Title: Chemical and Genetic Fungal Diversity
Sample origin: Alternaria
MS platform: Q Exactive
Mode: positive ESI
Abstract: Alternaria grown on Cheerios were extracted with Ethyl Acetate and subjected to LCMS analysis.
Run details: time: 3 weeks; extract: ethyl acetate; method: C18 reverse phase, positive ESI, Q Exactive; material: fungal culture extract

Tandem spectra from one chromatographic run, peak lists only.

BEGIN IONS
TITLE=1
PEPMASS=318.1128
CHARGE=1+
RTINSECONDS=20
95.0855 2
151.0387 9
236.0602 5
254.0706 6
267.8839 6
272.0807 100
272.8541 4
273.0803 7
277.0545 4
278.0507 31
285.0754 3
285.8948 4
290.0909 31
294.8647 2
295.0968 7
295.8795 2
296.0618 5
END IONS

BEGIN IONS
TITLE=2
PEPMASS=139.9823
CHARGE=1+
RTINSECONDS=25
67.0544 3
74.0964 5
80.9450 10
83.0491 3
93.0699 3
95.0492 3
95.0855 4
97.0648 5
98.9555 5
111.0441 4
115.9700 4
116.9661 100
117.9659 5
139.9821 70
END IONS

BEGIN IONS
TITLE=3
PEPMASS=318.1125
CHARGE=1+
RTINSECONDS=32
151.0389 5
254.0703 11
267.8823 6
272.0807 100
272.8540 3
273.0830 7
278.0500 22
285.8932 3
290.0911 31
295.0968 7
END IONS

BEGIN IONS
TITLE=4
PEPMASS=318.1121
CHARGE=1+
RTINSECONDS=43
151.0393 5
254.0698 13
272.0808 100
272.8550 5
273.0813 6
277.0544 4
278.0505 22
285.0765 3
290.0913 33
295.0957 7
END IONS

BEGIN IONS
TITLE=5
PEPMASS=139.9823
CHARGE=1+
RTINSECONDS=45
67.0544 2
74.0964 7
80.9451 9
83.0492 3
95.0492 3
95.0855 4
97.0649 5
98.9555 5
111.0442 4
115.9700 4
116.9661 100
117.9660 6
139.9822 74
END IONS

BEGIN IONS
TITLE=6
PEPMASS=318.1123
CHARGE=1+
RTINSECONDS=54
151.0388 3
254.0697 11
267.8843 4
272.0806 100
272.8556 5
273.0846 6
277.0537 3
278.0504 24
290.0911 28
295.0957 7
END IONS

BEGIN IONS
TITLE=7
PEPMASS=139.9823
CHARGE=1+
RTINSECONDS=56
74.0965 6
80.9451 8
83.0492 2
95.0492 3
95.0856 3
97.0648 4
98.9555 4
111.0442 3
115.9702 3
116.9661 100
117.9660 6
139.9822 71
END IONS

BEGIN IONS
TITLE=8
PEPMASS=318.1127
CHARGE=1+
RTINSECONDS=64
236.0608 2
254.0697 10
254.8433 2
267.8840 7
272.0808 100
272.8555 9
273.0820 6
278.0505 31
290.0913 35
295.0972 9
295.8769 2
END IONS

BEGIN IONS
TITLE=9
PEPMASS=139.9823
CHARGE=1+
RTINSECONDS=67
74.0965 4
80.9451 10
83.0492 2
95.0492 3
95.0856 3
97.0649 4
98.9556 5
111.0441 3
115.9700 3
116.9661 100
117.9660 6
139.9822 70
END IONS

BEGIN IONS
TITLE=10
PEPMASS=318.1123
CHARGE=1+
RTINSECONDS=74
254.0699 13
267.8830 2
272.0807 100
272.8557 4
273.0834 7
277.0551 6
278.0501 27
285.8943 2
290.0911 28
295.0964 9
295.8758 4
296.0606 4
END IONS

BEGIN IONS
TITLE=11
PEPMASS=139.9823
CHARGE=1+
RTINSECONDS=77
67.0544 3
74.0965 6
80.9451 10
83.0492 2
95.0492 4
95.0856 3
97.0648 4
98.9555 5
111.0441 3
115.9700 4
116.9662 100
117.9660 6
139.9822 71
END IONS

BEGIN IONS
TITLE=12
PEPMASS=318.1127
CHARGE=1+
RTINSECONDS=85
216.1228 4
217.1262 6
229.0754 2
254.0700 11
267.8836 4
272.0807 100
272.8531 3
273.0823 6
278.0504 25
285.8913 3
290.0912 31
295.0975 8
END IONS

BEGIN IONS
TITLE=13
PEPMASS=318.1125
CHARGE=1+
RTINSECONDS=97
102.0916 2
155.0701 2
160.0516 2
236.0588 2
254.0697 11
272.0807 100
272.8551 5
273.0819 6
277.0555 6
278.0500 29
285.8934 2
290.0911 32
295.0969 9
END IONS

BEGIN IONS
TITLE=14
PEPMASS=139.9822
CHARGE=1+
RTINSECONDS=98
74.0965 6
80.9451 10
95.0491 3
95.0855 3
97.0649 4
98.9555 5
111.0440 3
115.9701 4
116.9661 100
117.9660 6
139.9822 72
END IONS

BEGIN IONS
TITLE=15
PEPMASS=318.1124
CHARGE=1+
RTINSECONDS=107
102.0917 2
151.0397 2
254.0699 9
267.8828 2
272.0807 100
272.8543 2
273.0820 6
277.0536 2
278.0501 26
290.0912 33
295.0959 7
END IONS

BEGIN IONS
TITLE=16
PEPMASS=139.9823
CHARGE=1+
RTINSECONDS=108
56.9651 3
74.0965 5
80.9451 9
95.0492 2
95.0855 3
97.0648 3
98.9555 5
111.0442 3
115.9701 4
116.9661 100
117.9660 6
121.0478 5
139.9822 72
END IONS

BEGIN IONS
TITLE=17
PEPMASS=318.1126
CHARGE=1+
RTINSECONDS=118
69.0702 2
102.0914 5
254.0702 9
267.8829 4
272.0807 100
272.8550 4
273.0861 7
277.0534 4
278.0504 25
285.8929 4
290.0914 31
295.0966 7
END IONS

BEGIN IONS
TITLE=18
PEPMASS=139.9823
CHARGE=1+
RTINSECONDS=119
56.9651 2
74.0965 6
80.9451 9
83.0492 2
95.0492 2
95.0856 3
97.0649 4
98.9556 4
111.0441 3
115.9701 3
116.9662 100
117.9661 6
139.9822 73
END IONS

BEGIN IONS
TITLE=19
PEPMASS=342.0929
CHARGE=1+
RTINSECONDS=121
57.0703 2
95.0493 2
95.0854 3
97.1008 3
105.0336 16
109.1012 17
121.1015 2
123.0434 2
125.0968 3
163.0753 32
166.9814 3
277.0548 4
278.0501 100
279.0523 10
296.0610 8
301.0368 2
301.0673 10
319.0765 59
320.0784 10
END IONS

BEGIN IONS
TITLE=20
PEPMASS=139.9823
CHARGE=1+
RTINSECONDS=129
56.9651 3
67.0544 2
74.0965 7
80.9451 8
83.0492 2
95.0492 3
95.0856 3
97.0648 5
98.9555 5
111.0441 4
115.9700 4
116.9661 100
117.9660 6
139.9822 76
END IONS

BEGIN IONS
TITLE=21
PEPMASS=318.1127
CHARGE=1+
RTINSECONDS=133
102.0915 12
103.0948 6
124.1195 3
236.0601 2
254.0696 11
267.8842 4
272.0807 100
273.0820 6
278.0507 20
290.0913 31
295.0972 8
END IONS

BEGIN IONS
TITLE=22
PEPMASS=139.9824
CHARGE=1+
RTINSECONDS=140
56.9651 3
74.0965 8
80.9451 8
83.0492 3
93.0699 2
94.0651 2
95.0492 3
95.0856 3
97.0648 5
98.9555 5
111.0440 4
115.9701 3
116.9662 100
117.9660 7
139.9822 75
END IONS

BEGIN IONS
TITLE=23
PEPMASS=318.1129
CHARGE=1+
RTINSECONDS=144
102.0915 7
236.0597 3
254.0694 10
267.8827 5
272.0807 100
273.0830 6
278.0505 16
285.0743 2
290.0911 30
295.0961 9
END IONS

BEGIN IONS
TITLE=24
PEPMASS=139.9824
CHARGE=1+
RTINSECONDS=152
56.9651 5
67.0545 2
74.0965 10
80.9451 8
83.0491 3
93.0699 3
95.0492 4
95.0855 4
97.0649 5
98.9556 5
111.0442 4
115.9701 4
116.9661 100
117.9660 5
139.9822 76
END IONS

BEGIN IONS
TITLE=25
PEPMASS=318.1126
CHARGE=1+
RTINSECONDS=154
102.0916 10
103.0949 4
254.0701 10
267.8832 3
272.0808 100
272.8536 2
273.0820 4
278.0500 13
290.0911 29
295.0957 10
END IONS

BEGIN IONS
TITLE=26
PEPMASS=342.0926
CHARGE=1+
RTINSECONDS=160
50.9209 2
81.0701 3
83.0858 2
95.0857 4
97.1014 4
105.0335 22
107.0851 2
109.1014 12
125.0962 3
163.0758 34
166.9819 5
246.7733 2
252.1582 3
277.0551 9
278.0502 100
279.0525 13
296.0623 11
301.0675 13
301.1422 3
319.0770 58
342.0933 8
END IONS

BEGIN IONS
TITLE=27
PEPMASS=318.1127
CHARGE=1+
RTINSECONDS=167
102.0914 4
123.1170 2
236.0592 3
254.0695 10
272.0807 100
273.0850 8
278.0502 12
290.0913 30
295.0961 9
END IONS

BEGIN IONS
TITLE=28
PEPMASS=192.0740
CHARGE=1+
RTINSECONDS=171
105.0701 4
116.9662 14
117.9660 5
118.9630 3
121.0649 4
128.0195 7
133.0649 6
137.0361 3
139.9822 27
140.9820 12
141.9789 7
147.0804 4
150.0549 3
151.0392 6
154.9697 4
160.0515 3
161.0599 3
163.0755 6
167.9771 52
168.0244 3
168.9775 30
169.9734 14
174.0550 100
175.0584 5
175.0754 12
175.1119 3
END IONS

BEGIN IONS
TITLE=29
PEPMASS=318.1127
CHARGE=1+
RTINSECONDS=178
102.0912 4
236.0589 3
254.0700 11
272.0807 100
273.0848 8
278.0501 9
290.0913 31
295.0963 13
END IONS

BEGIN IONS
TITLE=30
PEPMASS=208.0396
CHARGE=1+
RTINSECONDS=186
73.0649 8
84.9598 100
85.0284 2
93.0699 3
102.9704 26
107.0105 5
108.0445 2
120.0809 4
120.9810 12
121.0648 2
124.0734 9
125.9863 20
135.0440 3
143.9969 69
144.9612 2
149.0598 5
151.0391 13
157.9927 5
162.0074 10
162.0905 2
167.0129 10
167.0703 11
167.9772 11
180.1015 2
184.9694 6
184.9909 3
185.9878 16
191.0701 8
END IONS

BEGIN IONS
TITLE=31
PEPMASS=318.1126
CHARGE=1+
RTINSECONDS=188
236.0604 4
254.0697 10
272.0807 100
273.0858 6
278.0492 8
290.0913 32
295.0960 15
END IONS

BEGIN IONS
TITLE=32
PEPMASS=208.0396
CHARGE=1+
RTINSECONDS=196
56.9651 12
73.0650 2
84.9597 100
93.0700 3
97.9914 6
102.9703 24
107.0105 3
116.0019 6
120.0807 3
120.9809 12
124.0734 6
125.9862 20
143.0360 8
143.9969 64
149.0599 4
151.0391 14
151.0751 2
152.0413 7
157.9926 5
162.0073 9
165.0913 5
167.0128 11
167.0701 11
167.9771 10
184.9693 5
185.9878 14
191.0703 8
193.0862 8
END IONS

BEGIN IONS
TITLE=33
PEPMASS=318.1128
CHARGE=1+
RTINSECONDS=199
163.0727 11
181.0838 4
195.0990 4
225.1094 9
229.0752 3
236.0601 4
254.0706 9
272.0806 100
273.0847 7
278.0506 6
290.0910 29
295.0964 15
END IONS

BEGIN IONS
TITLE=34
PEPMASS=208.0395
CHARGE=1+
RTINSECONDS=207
56.9651 18
84.9597 100
91.0542 4
97.9914 5
102.9703 24
116.0020 4
119.0856 29
120.0810 3
120.9809 13
124.0736 5
125.9863 20
143.0180 5
143.9969 64
147.0805 11
149.0597 6
151.0390 13
157.9929 6
162.0074 9
163.0754 3
164.0412 4
167.0128 11
167.0703 11
167.9771 10
173.0464 10
184.9698 5
185.9877 12
191.0703 36
193.0491 3
END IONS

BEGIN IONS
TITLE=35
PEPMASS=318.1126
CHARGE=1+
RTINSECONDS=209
254.0695 11
256.1073 11
272.0807 100
273.0833 6
277.1775 9
278.0510 5
290.0909 33
295.0963 15
END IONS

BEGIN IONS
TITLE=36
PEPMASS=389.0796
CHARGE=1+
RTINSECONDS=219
147.0650 3
149.0236 2
248.0130 12
263.0363 5
266.0246 8
281.0475 8
307.0261 31
310.0130 25
325.0367 35
326.0385 5
343.0472 36
344.0504 3
348.0527 100
349.0550 13
366.0634 9
389.0804 14
END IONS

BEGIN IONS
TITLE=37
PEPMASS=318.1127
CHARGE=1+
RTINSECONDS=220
229.0745 3
236.0600 3
254.0701 11
272.0807 100
273.0821 6
278.0511 4
290.0910 30
295.0963 16
END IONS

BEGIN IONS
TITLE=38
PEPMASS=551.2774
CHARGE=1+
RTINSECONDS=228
205.0818 12
217.0816 2
237.1071 8
249.1073 34
293.1335 21
325.1590 27
337.1594 100
338.1620 7
369.1868 14
551.2787 50
END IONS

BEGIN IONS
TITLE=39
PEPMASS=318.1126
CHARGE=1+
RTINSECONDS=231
102.0916 4
120.0808 6
148.0758 32
149.0793 4
229.0754 3
236.0593 4
254.0687 9
272.0808 100
273.0838 9
277.0858 3
277.1451 2
277.1776 13
290.0913 34
295.0966 17
END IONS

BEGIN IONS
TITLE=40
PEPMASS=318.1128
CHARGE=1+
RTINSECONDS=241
236.0593 3
254.0696 10
272.0807 100
273.0825 8
277.1051 9
277.1412 4
277.1761 10
278.0511 4
290.0910 29
295.0962 18
END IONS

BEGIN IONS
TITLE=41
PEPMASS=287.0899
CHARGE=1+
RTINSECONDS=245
69.0335 3
113.0598 71
114.0630 2
243.0995 2
245.0785 6
269.0592 4
269.0811 100
270.0847 9
287.0891 50
END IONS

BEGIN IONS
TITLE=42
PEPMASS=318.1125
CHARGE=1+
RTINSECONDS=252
230.0577 4
236.0592 4
254.0692 9
272.0807 100
273.0761 55
274.0794 23
277.1415 6
278.0495 4
290.0911 32
295.0962 22
END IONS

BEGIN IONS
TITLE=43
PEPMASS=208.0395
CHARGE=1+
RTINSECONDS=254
84.9597 100
93.0700 2
102.9703 25
108.0443 2
120.0808 3
120.9809 12
124.0733 3
125.9862 22
143.9968 63
149.0598 3
151.0390 11
157.9930 3
162.0073 9
167.0128 17
167.0701 8
167.1069 2
167.9770 6
185.9876 9
189.0373 2
191.0702 6
END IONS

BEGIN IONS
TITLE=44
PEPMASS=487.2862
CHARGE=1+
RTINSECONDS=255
123.0803 3
173.0969 2
177.1273 2
230.2528 2
293.1908 2
297.1856 3
311.2007 15
349.2150 3
373.2175 8
389.2470 7
401.2144 7
407.2592 15
408.2617 3
451.2671 3
468.2820 13
469.2763 100
470.2780 20
487.2921 34
END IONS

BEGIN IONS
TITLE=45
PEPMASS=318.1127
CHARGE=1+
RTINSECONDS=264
236.0600 3
254.0699 9
272.0808 100
273.0793 10
277.0861 2
290.0912 33
295.0968 22
313.1075 4
318.1127 3
END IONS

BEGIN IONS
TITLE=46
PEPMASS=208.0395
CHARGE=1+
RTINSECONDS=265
84.9598 100
102.9704 25
108.0442 2
120.0810 3
120.9809 11
124.0737 3
125.9863 21
143.9969 64
149.0596 2
151.0392 11
157.9928 3
162.0074 9
167.0129 17
167.0702 8
167.9773 5
177.0886 6
185.9878 7
191.0704 4
END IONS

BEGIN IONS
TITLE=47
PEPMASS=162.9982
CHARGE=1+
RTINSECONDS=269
80.9451 7
93.0700 3
98.9555 3
100.0243 4
105.0336 32
105.0698 3
107.0856 3
116.9663 22
117.0700 4
121.0647 2
122.0600 3
123.0553 4
131.0494 3
135.0805 3
138.9861 4
139.9823 100
140.0299 24
140.9823 6
145.0649 5
END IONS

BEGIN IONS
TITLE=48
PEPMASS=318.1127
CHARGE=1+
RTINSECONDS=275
102.0915 4
155.0699 4
229.0748 3
236.0604 3
254.0693 13
272.0806 100
273.0847 8
277.0859 4
290.0912 31
295.0965 24
299.0553 7
300.0583 5
318.1118 4
END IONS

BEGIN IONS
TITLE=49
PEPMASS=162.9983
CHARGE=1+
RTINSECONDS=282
79.0544 2
80.9451 7
93.0699 2
98.9554 4
100.0243 5
105.0336 32
105.0701 3
107.0492 4
107.0856 3
116.9663 21
117.0700 4
118.0351 3
122.0600 3
123.0554 4
131.0494 3
135.0806 6
138.9860 4
139.9823 100
140.0299 26
140.9820 6
145.0647 5
END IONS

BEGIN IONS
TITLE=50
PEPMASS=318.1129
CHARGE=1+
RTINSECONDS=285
229.0755 3
236.0604 4
254.0693 9
272.0806 100
273.0820 5
277.0863 3
290.0911 29
295.0962 23
313.1069 3
318.1123 3
END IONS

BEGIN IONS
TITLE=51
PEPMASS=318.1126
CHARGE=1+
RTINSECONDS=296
60.0446 4
102.0915 2
229.0743 3
236.0598 4
254.0699 9
272.0807 100
273.0825 7
277.0855 4
290.0912 33
295.0965 25
313.1067 4
318.1126 5
END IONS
